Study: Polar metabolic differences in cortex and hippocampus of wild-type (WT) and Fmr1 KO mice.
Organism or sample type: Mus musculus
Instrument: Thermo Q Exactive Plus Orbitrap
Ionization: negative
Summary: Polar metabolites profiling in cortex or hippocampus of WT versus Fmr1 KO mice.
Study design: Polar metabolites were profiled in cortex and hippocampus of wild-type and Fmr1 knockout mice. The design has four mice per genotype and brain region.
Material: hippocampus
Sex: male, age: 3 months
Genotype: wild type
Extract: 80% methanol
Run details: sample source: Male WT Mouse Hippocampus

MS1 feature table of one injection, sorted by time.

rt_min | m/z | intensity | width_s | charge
0.04 | 225.089 | 9.4e4 | 3 | -
0.04 | 239.105 | 4.4e4 | 3 | -
0.04 | 224.094 | 4.2e4 | 3 | -
0.04 | 229.084 | 4.0e4 | 3 | -
0.18 | 132.056 | 3.9e5 | 6 | -
0.18 | 91.029 | 2.4e5 | 6 | -
0.25 | 109.039 | 4.5e5 | 10 | 1
0.25 | 145.051 | 4.0e5 | 10 | -
0.25 | 120.055 | 3.6e5 | 7 | -
0.25 | 131.035 | 3.3e5 | 6 | -
0.25 | 171.067 | 3.2e5 | 6 | 1
0.25 | 91.029 | 3.0e5 | 7 | -
0.25 | 157.051 | 2.8e5 | 6 | -
0.25 | 90.008 | 2.4e5 | 34 | -
0.25 | 105.045 | 2.2e5 | 10 | -
0.25 | 92.024 | 2.2e5 | 10 | -
0.25 | 136.050 | 2.1e5 | 9 | -
0.25 | 133.051 | 2.0e5 | 10 | -
0.25 | 150.066 | 1.7e5 | 6 | -
0.25 | 186.078 | 1.7e5 | 7 | -
0.25 | 122.035 | 1.3e5 | 10 | -
0.25 | 146.071 | 1.3e5 | 9 | -
0.25 | 172.062 | 1.2e5 | 7 | -
0.25 | 173.046 | 1.0e5 | 6 | -
0.25 | 177.077 | 1.0e5 | 10 | -
0.25 | 110.035 | 9.6e4 | 10 | -
0.25 | 133.040 | 9.6e4 | 6 | -
0.25 | 213.089 | 9.6e4 | 7 | -
0.25 | 146.035 | 9.4e4 | 7 | -
0.25 | 202.073 | 8.5e4 | 6 | -
0.25 | 116.024 | 8.0e4 | 6 | -
0.25 | 190.073 | 7.9e4 | 6 | -
0.25 | 225.089 | 7.6e4 | 4 | 1
0.25 | 160.051 | 7.5e4 | 10 | -
0.25 | 149.046 | 7.4e4 | 9 | -
0.25 | 184.062 | 7.3e4 | 6 | -
0.25 | 212.093 | 7.3e4 | 7 | -
0.25 | 183.067 | 7.3e4 | 6 | -
0.25 | 200.093 | 7.2e4 | 6 | -
0.25 | 156.056 | 7.2e4 | 6 | -
0.25 | 214.073 | 6.8e4 | 6 | -
0.25 | 119.060 | 6.4e4 | 9 | -
0.25 | 174.078 | 6.4e4 | 6 | -
0.25 | 119.024 | 6.2e4 | 9 | -
0.25 | 158.046 | 6.0e4 | 6 | -
0.25 | 237.089 | 5.8e4 | 3 | -
0.25 | 196.062 | 5.7e4 | 7 | -
0.25 | 147.030 | 5.6e4 | 6 | -
0.25 | 134.071 | 5.5e4 | 9 | -
0.25 | 158.071 | 5.3e4 | 9 | -
0.25 | 160.062 | 5.3e4 | 6 | -
0.25 | 164.046 | 5.0e4 | 10 | -
0.25 | 216.089 | 4.8e4 | 10 | -
0.25 | 152.045 | 4.7e4 | 9 | -
0.25 | 162.077 | 4.6e4 | 7 | -
0.25 | 188.057 | 4.5e4 | 7 | -
0.25 | 135.066 | 4.5e4 | 7 | -
0.25 | 203.093 | 4.4e4 | 9 | -
0.25 | 142.040 | 4.3e4 | 6 | -
0.25 | 174.066 | 4.3e4 | 9 | -
0.25 | 89.013 | 4.3e4 | 6 | -
0.25 | 191.093 | 4.3e4 | 10 | -
0.25 | 135.030 | 4.1e4 | 6 | -
0.38 | 121.028 | 2.4e5 | 15 | -
0.43 | 115.075 | 2.8e5 | 13 | -
0.45 | 132.056 | 3.7e5 | 7 | -
0.50 | 109.039 | 3.5e5 | 6 | -
0.50 | 91.029 | 2.3e5 | 6 | -
0.50 | 94.037 | 1.1e5 | 68 | -
0.52 | 136.050 | 1.5e5 | 7 | -
0.55 | 129.091 | 2.7e5 | 25 | -
0.55 | 121.051 | 1.5e5 | 16 | -
0.57 | 88.039 | 1.6e5 | 48 | -
0.60 | 109.039 | 4.4e5 | 7 | -
0.60 | 91.029 | 2.5e5 | 6 | -
0.60 | 121.028 | 2.3e5 | 18 | -
0.60 | 121.040 | 1.6e5 | 63 | -
0.60 | 114.018 | 7.9e4 | 18 | -
0.60 | 125.034 | 7.1e4 | 38 | -
0.60 | 99.019 | 5.9e4 | 38 | -
0.60 | 111.055 | 5.7e4 | 39 | -
0.69 | 129.091 | 2.4e5 | 6 | -
0.69 | 116.927 | 2.3e5 | 9 | -
0.74 | 145.051 | 4.3e5 | 37 | 1
0.74 | 91.029 | 3.5e5 | 4 | -
0.74 | 82.028 | 2.7e5 | 39 | -
0.74 | 130.040 | 2.6e5 | 20 | -
0.74 | 148.051 | 2.5e5 | 39 | -
0.74 | 134.035 | 2.5e5 | 26 | -
0.74 | 121.028 | 2.4e5 | 4 | -
0.74 | 131.035 | 2.3e5 | 37 | -
0.74 | 133.051 | 2.3e5 | 31 | -
0.74 | 92.024 | 2.2e5 | 39 | -
0.74 | 150.066 | 1.9e5 | 34 | -
0.74 | 159.067 | 1.9e5 | 37 | -
0.74 | 136.050 | 1.9e5 | 28 | -
0.74 | 82.040 | 1.7e5 | 26 | -
0.74 | 122.035 | 1.6e5 | 29 | -
0.74 | 81.044 | 1.5e5 | 26 | -
0.74 | 124.050 | 1.5e5 | 9 | -
0.74 | 162.066 | 1.4e5 | 57 | -
0.74 | 110.035 | 1.3e5 | 16 | -
0.74 | 107.024 | 1.3e5 | 58 | -
0.74 | 138.066 | 1.0e5 | 35 | -
0.74 | 149.046 | 9.9e4 | 16 | -
0.74 | 95.024 | 9.3e4 | 35 | -
0.74 | 146.035 | 8.6e4 | 34 | -
0.74 | 165.077 | 6.6e4 | 34 | -
0.74 | 190.073 | 6.5e4 | 19 | -
0.74 | 158.046 | 6.2e4 | 20 | -
0.74 | 161.046 | 6.1e4 | 32 | -
0.74 | 135.055 | 5.9e4 | 9 | -
0.74 | 174.078 | 5.2e4 | 29 | -
0.74 | 150.030 | 5.2e4 | 53 | -
0.74 | 201.077 | 4.7e4 | 51 | -
0.74 | 138.030 | 4.4e4 | 15 | -
0.77 | 115.075 | 2.9e5 | 22 | -
0.79 | 129.091 | 2.8e5 | 15 | -
0.79 | 134.046 | 5.8e4 | 51 | -
0.84 | 91.029 | 2.8e5 | 7 | -
0.84 | 105.045 | 2.2e5 | 23 | -
0.84 | 121.028 | 2.2e5 | 7 | -
0.84 | 116.927 | 1.9e5 | 18 | -
0.84 | 163.062 | 1.7e5 | 20 | -
0.84 | 186.078 | 1.4e5 | 37 | -
0.84 | 144.056 | 1.3e5 | 31 | -
0.84 | 175.062 | 1.2e5 | 60 | -
0.84 | 189.077 | 1.0e5 | 35 | -
0.84 | 124.050 | 9.7e4 | 16 | -
0.84 | 172.062 | 9.1e4 | 57 | -
0.84 | 213.089 | 7.0e4 | 15 | -
0.84 | 184.062 | 5.8e4 | 31 | -
0.84 | 225.089 | 5.4e4 | 8 | -
0.84 | 120.019 | 4.5e4 | 16 | -
0.84 | 135.066 | 4.3e4 | 58 | -
0.84 | 237.089 | 4.3e4 | 7 | -
0.86 | 90.008 | 2.0e5 | 9 | -
0.86 | 164.046 | 4.6e4 | 37 | -
0.91 | 121.028 | 2.2e5 | 10 | -
0.91 | 81.044 | 1.1e5 | 15 | -
0.91 | 200.093 | 4.8e4 | 34 | -
0.91 | 164.082 | 4.3e4 | 41 | -
0.99 | 90.008 | 2.2e5 | 10 | -
0.99 | 82.040 | 1.4e5 | 32 | -
1.03 | 129.091 | 2.5e5 | 6 | -
1.06 | 91.029 | 2.5e5 | 9 | -
1.06 | 128.034 | 9.7e4 | 36 | -
1.08 | 105.045 | 2.0e5 | 23 | -
1.08 | 138.066 | 6.7e4 | 10 | -
1.13 | 121.028 | 2.2e5 | 9 | -
1.16 | 131.035 | 1.5e5 | 10 | -
1.18 | 109.039 | 4.6e5 | 34 | -
1.18 | 91.029 | 2.8e5 | 4 | -
1.18 | 92.024 | 1.6e5 | 16 | -
1.18 | 150.066 | 1.5e5 | 13 | -
1.18 | 108.055 | 6.3e4 | 15 | -
1.18 | 152.045 | 4.7e4 | 12 | -
1.33 | 90.008 | 2.1e5 | 14 | -
1.33 | 82.028 | 1.5e5 | 17 | -
1.33 | 202.073 | 5.7e4 | 19 | -
1.40 | 820.526 | 4.0e5 | 9 | -
1.40 | 781.480 | 2.2e5 | 13 | -
1.40 | 440.761 | 2.2e5 | 7 | 2
1.40 | 402.745 | 1.9e5 | 8 | -
1.40 | 797.536 | 1.4e5 | 4 | -
1.40 | 855.503 | 1.4e5 | 11 | -
1.40 | 769.504 | 1.4e5 | 10 | 1
1.40 | 793.516 | 1.2e5 | 13 | 1
1.40 | 854.499 | 1.2e5 | 9 | -
1.40 | 783.503 | 1.1e5 | 9 | -
1.40 | 89.729 | 1.1e5 | 6 | -
1.40 | 438.745 | 1.1e5 | 13 | 2
1.40 | 871.536 | 9.8e4 | 7 | -
1.40 | 462.257 | 9.1e4 | 9 | -
1.40 | 907.536 | 8.8e4 | 6 | -
1.40 | 511.356 | 7.0e4 | 9 | -
1.40 | 698.404 | 4.3e4 | 3 | -
1.40 | 278.156 | 4.0e4 | 5 | -
1.40 | 661.440 | 3.7e5 | 9 | 1
1.40 | 463.265 | 3.0e5 | 7 | 2
1.40 | 362.714 | 2.6e5 | 11 | 2
1.40 | 489.278 | 2.4e5 | 9 | 1
1.40 | 449.250 | 1.2e5 | 5 | 2
1.40 | 451.452 | 1.0e5 | 9 | -
1.40 | 423.421 | 9.8e4 | 10 | -
1.40 | 483.299 | 6.3e4 | 16 | -
1.40 | 605.376 | 5.6e4 | 9 | -
1.40 | 438.798 | 4.4e4 | 4 | -
1.42 | 92.839 | 4.2e5 | 13 | -
1.42 | 809.515 | 4.1e5 | 14 | -
1.42 | 881.520 | 3.7e5 | 14 | -
1.42 | 863.611 | 3.4e5 | 33 | -
1.42 | 808.510 | 3.2e5 | 13 | -
1.42 | 89.618 | 2.7e5 | 16 | -
1.42 | 860.594 | 2.6e5 | 16 | 1
1.42 | 721.504 | 2.2e5 | 13 | 1
1.42 | 878.500 | 2.2e5 | 13 | 1
1.42 | 423.751 | 2.0e5 | 10 | 2
1.42 | 95.282 | 2.0e5 | 9 | -
1.42 | 886.602 | 2.0e5 | 9 | -
1.42 | 403.753 | 1.9e5 | 13 | 2
1.42 | 909.551 | 1.8e5 | 10 | 1
1.42 | 475.263 | 1.7e5 | 10 | -
1.42 | 758.499 | 1.7e5 | 11 | -
1.42 | 507.369 | 1.5e5 | 10 | -
1.42 | 91.395 | 1.5e5 | 16 | -
1.42 | 499.271 | 1.5e5 | 10 | -
1.42 | 795.531 | 1.5e5 | 11 | -
1.42 | 390.745 | 1.4e5 | 10 | -
1.42 | 856.509 | 1.4e5 | 11 | -
1.42 | 98.172 | 1.3e5 | 13 | -
1.42 | 753.448 | 1.0e5 | 9 | -
1.42 | 378.745 | 1.0e5 | 13 | -
1.42 | 383.353 | 9.8e4 | 13 | -
1.42 | 95.393 | 9.4e4 | 10 | -
1.42 | 848.557 | 8.0e4 | 7 | -
1.42 | 486.257 | 7.8e4 | 6 | 1
1.42 | 98.506 | 7.5e4 | 7 | -
1.42 | 91.507 | 7.2e4 | 9 | -
1.42 | 127.075 | 6.9e4 | 9 | -
1.42 | 489.260 | 6.4e4 | 7 | -
1.42 | 135.117 | 5.8e4 | 6 | -
1.42 | 463.289 | 5.7e4 | 6 | -
1.42 | 549.562 | 5.2e4 | 6 | -
1.42 | 386.761 | 5.0e4 | 9 | -
1.42 | 507.478 | 4.9e4 | 7 | -
1.43 | 335.187 | 3.1e5 | 11 | -
1.43 | 641.091 | 2.7e5 | 10 | 1
1.43 | 474.258 | 2.1e5 | 9 | 2
1.43 | 432.756 | 1.2e5 | 7 | -
1.43 | 479.483 | 9.6e4 | 10 | -
1.43 | 462.205 | 8.9e4 | 9 | -
1.43 | 535.400 | 8.5e4 | 9 | -
1.43 | 370.699 | 8.1e4 | 10 | -
1.43 | 417.240 | 8.1e4 | 13 | -
1.43 | 534.263 | 7.7e4 | 9 | -
1.43 | 462.759 | 7.6e4 | 10 | -
1.43 | 450.257 | 6.9e4 | 7 | -
1.43 | 678.398 | 6.5e4 | 6 | -
1.43 | 461.249 | 6.0e4 | 10 | -
1.43 | 414.745 | 5.0e4 | 9 | -
1.43 | 485.249 | 4.7e4 | 6 | -
1.43 | 451.416 | 4.4e4 | 7 | -
1.45 | 904.620 | 3.7e5 | 27 | 1
1.45 | 98.508 | 3.2e5 | 16 | -
1.45 | 91.029 | 3.0e5 | 6 | -
1.45 | 782.500 | 2.7e5 | 11 | -
1.45 | 92.726 | 2.3e5 | 7 | -
1.45 | 157.051 | 2.1e5 | 6 | -
1.45 | 814.560 | 1.9e5 | 16 | -
1.45 | 876.588 | 1.9e5 | 11 | 1
1.45 | 107.043 | 1.8e5 | 6 | -
1.45 | 150.066 | 1.6e5 | 6 | -
1.45 | 784.514 | 1.4e5 | 11 | -
1.45 | 585.329 | 1.4e5 | 10 | -
1.45 | 409.405 | 1.3e5 | 9 | -
1.45 | 734.500 | 1.3e5 | 7 | -
1.45 | 483.274 | 1.3e5 | 30 | -
1.45 | 107.024 | 1.2e5 | 6 | -
1.45 | 84.503 | 1.2e5 | 9 | -
1.45 | 391.753 | 1.2e5 | 6 | -
1.45 | 519.273 | 1.1e5 | 12 | -
1.45 | 863.563 | 1.1e5 | 6 | -
1.45 | 90.060 | 1.0e5 | 7 | -
1.45 | 381.374 | 9.7e4 | 10 | -
1.45 | 355.322 | 9.0e4 | 10 | -
1.45 | 395.389 | 8.9e4 | 9 | -
1.45 | 403.247 | 8.1e4 | 10 | -
1.45 | 485.282 | 7.7e4 | 10 | -
1.45 | 332.174 | 7.4e4 | 5 | -
1.45 | 446.331 | 7.3e4 | 10 | -
1.45 | 355.694 | 5.8e4 | 6 | -
1.45 | 596.472 | 5.7e4 | 9 | -
1.45 | 342.698 | 5.7e4 | 4 | -
1.45 | 260.638 | 5.4e4 | 7 | -
1.45 | 431.748 | 5.4e4 | 7 | -
1.45 | 407.278 | 5.3e4 | 4 | -
1.45 | 233.191 | 5.0e4 | 4 | -
1.45 | 513.310 | 4.7e4 | 6 | -
1.45 | 443.247 | 2.9e5 | 7 | 1
1.45 | 589.867 | 2.4e5 | 8 | 2
1.45 | 339.327 | 2.2e5 | 13 | 1
1.45 | 433.215 | 1.2e5 | 13 | -
1.45 | 474.362 | 9.5e4 | 16 | -
1.45 | 465.468 | 9.1e4 | 10 | -
1.45 | 367.231 | 8.8e4 | 13 | -
1.45 | 426.341 | 8.6e4 | 14 | -
1.45 | 544.292 | 8.0e4 | 7 | -
1.45 | 439.746 | 7.4e4 | 7 | -
1.45 | 353.343 | 7.3e4 | 12 | -
1.45 | 329.047 | 7.2e4 | 7 | -
1.45 | 437.436 | 7.0e4 | 7 | -
1.45 | 500.274 | 6.7e4 | 6 | -
1.45 | 459.231 | 6.6e4 | 10 | -
1.45 | 493.499 | 6.5e4 | 9 | -
1.45 | 395.274 | 5.8e4 | 7 | -
1.45 | 521.530 | 5.3e4 | 6 | -
1.45 | 577.233 | 5.1e4 | 7 | -
1.45 | 309.280 | 5.1e4 | 6 | -
1.47 | 690.904 | 3.7e5 | 10 | 2
1.47 | 370.279 | 2.7e5 | 20 | -
1.47 | 171.067 | 2.6e5 | 6 | -
1.47 | 563.281 | 2.6e5 | 10 | -
1.47 | 120.055 | 2.5e5 | 6 | -
1.47 | 353.216 | 2.4e5 | 16 | -
1.47 | 131.035 | 2.3e5 | 6 | -
1.47 | 121.051 | 2.0e5 | 6 | -
1.47 | 463.211 | 2.0e5 | 14 | -
1.47 | 98.394 | 1.5e5 | 10 | -
1.47 | 395.247 | 1.5e5 | 19 | -
1.47 | 198.078 | 1.2e5 | 6 | -
1.47 | 367.358 | 1.1e5 | 11 | -
1.47 | 410.767 | 1.1e5 | 10 | -
1.47 | 425.258 | 1.1e5 | 23 | -
1.47 | 139.075 | 9.7e4 | 9 | -
1.47 | 917.538 | 8.7e4 | 10 | -
1.47 | 414.174 | 7.4e4 | 4 | -
1.47 | 391.226 | 5.2e4 | 9 | -
1.47 | 422.230 | 3.7e5 | 13 | -
1.47 | 515.265 | 2.1e5 | 11 | 1
1.47 | 496.736 | 1.6e5 | 11 | -
1.47 | 435.288 | 1.6e5 | 17 | -
1.47 | 406.270 | 1.5e5 | 13 | -
1.47 | 499.221 | 1.5e5 | 10 | -
1.47 | 689.897 | 1.0e5 | 11 | 2
1.47 | 478.499 | 8.5e4 | 9 | -
1.47 | 519.775 | 7.3e4 | 7 | -
1.47 | 387.150 | 6.0e4 | 6 | -
1.47 | 622.336 | 5.3e4 | 9 | -
1.47 | 508.304 | 4.9e4 | 9 | -
1.49 | 294.651 | 2.9e5 | 14 | -
1.49 | 489.244 | 2.2e5 | 11 | 2
1.49 | 380.758 | 2.2e5 | 13 | 2
1.49 | 470.254 | 1.2e5 | 9 | -
1.49 | 774.531 | 9.3e4 | 11 | -
1.49 | 433.258 | 9.0e4 | 10 | -
1.49 | 297.047 | 5.5e4 | 7 | -
1.50 | 483.227 | 4.5e5 | 11 | 2
1.50 | 563.783 | 2.2e5 | 7 | -
1.50 | 590.310 | 2.2e5 | 21 | -
1.50 | 499.723 | 1.5e5 | 5 | -
1.50 | 419.257 | 1.4e5 | 20 | -
1.50 | 447.719 | 1.3e5 | 7 | -
1.50 | 303.657 | 1.2e5 | 10 | -
1.50 | 505.239 | 1.0e5 | 6 | -
1.50 | 609.324 | 9.8e4 | 27 | -
1.50 | 325.204 | 9.6e4 | 6 | -
1.50 | 427.322 | 9.5e4 | 17 | -
1.50 | 419.780 | 9.3e4 | 13 | -
1.50 | 423.222 | 7.7e4 | 10 | -
1.50 | 460.727 | 7.5e4 | 9 | -
1.50 | 409.311 | 7.4e4 | 9 | -
1.50 | 580.326 | 7.3e4 | 7 | -
1.50 | 456.239 | 6.8e4 | 6 | -
1.50 | 370.296 | 6.4e4 | 10 | -
1.50 | 535.546 | 5.7e4 | 9 | -
1.50 | 427.344 | 4.7e4 | 9 | -
1.52 | 965.516 | 4.6e5 | 17 | 1
1.52 | 461.735 | 4.4e5 | 13 | 2
1.52 | 419.278 | 4.0e5 | 13 | -
1.52 | 450.184 | 3.1e5 | 9 | -
1.52 | 589.365 | 3.1e5 | 10 | -
1.52 | 757.917 | 2.8e5 | 10 | 2
1.52 | 496.234 | 2.2e5 | 11 | -
1.52 | 401.166 | 1.8e5 | 12 | -
1.52 | 840.570 | 1.8e5 | 14 | -
1.52 | 87.618 | 1.4e5 | 18 | -
1.52 | 397.226 | 8.7e4 | 18 | -
1.52 | 467.230 | 8.1e4 | 7 | -
1.52 | 358.242 | 7.8e4 | 11 | -
1.52 | 521.233 | 7.2e4 | 9 | -
1.52 | 475.246 | 6.9e4 | 6 | -
1.52 | 483.760 | 3.6e5 | 10 | -
1.52 | 388.158 | 1.6e5 | 16 | 2
1.52 | 261.646 | 1.6e5 | 11 | -
1.52 | 480.239 | 1.6e5 | 15 | -
1.52 | 691.908 | 1.4e5 | 9 | -
1.52 | 341.270 | 1.3e5 | 20 | -
1.52 | 441.719 | 1.3e5 | 9 | -
1.52 | 408.286 | 1.2e5 | 14 | -
1.52 | 506.531 | 1.1e5 | 10 | -
1.52 | 463.712 | 1.0e5 | 6 | -
1.52 | 336.190 | 8.6e4 | 11 | -
1.52 | 433.272 | 4.4e4 | 9 | -
1.54 | 937.480 | 4.1e5 | 10 | 2
1.54 | 802.440 | 3.2e5 | 10 | 2
1.54 | 341.196 | 3.1e5 | 18 | 1
1.54 | 457.247 | 3.1e5 | 17 | 2
1.54 | 85.827 | 2.9e5 | 9 | -
1.54 | 165.040 | 2.8e5 | 41 | -
1.54 | 836.453 | 2.6e5 | 7 | -
1.54 | 434.189 | 1.7e5 | 9 | -
1.54 | 390.268 | 1.7e5 | 19 | -
1.54 | 433.332 | 1.4e5 | 24 | -
1.54 | 406.776 | 1.4e5 | 7 | -
1.54 | 85.883 | 1.3e5 | 9 | -
1.54 | 104.278 | 1.3e5 | 9 | -
1.54 | 255.211 | 1.3e5 | 4 | -
1.54 | 625.320 | 1.2e5 | 6 | -
1.54 | 371.281 | 1.0e5 | 18 | -
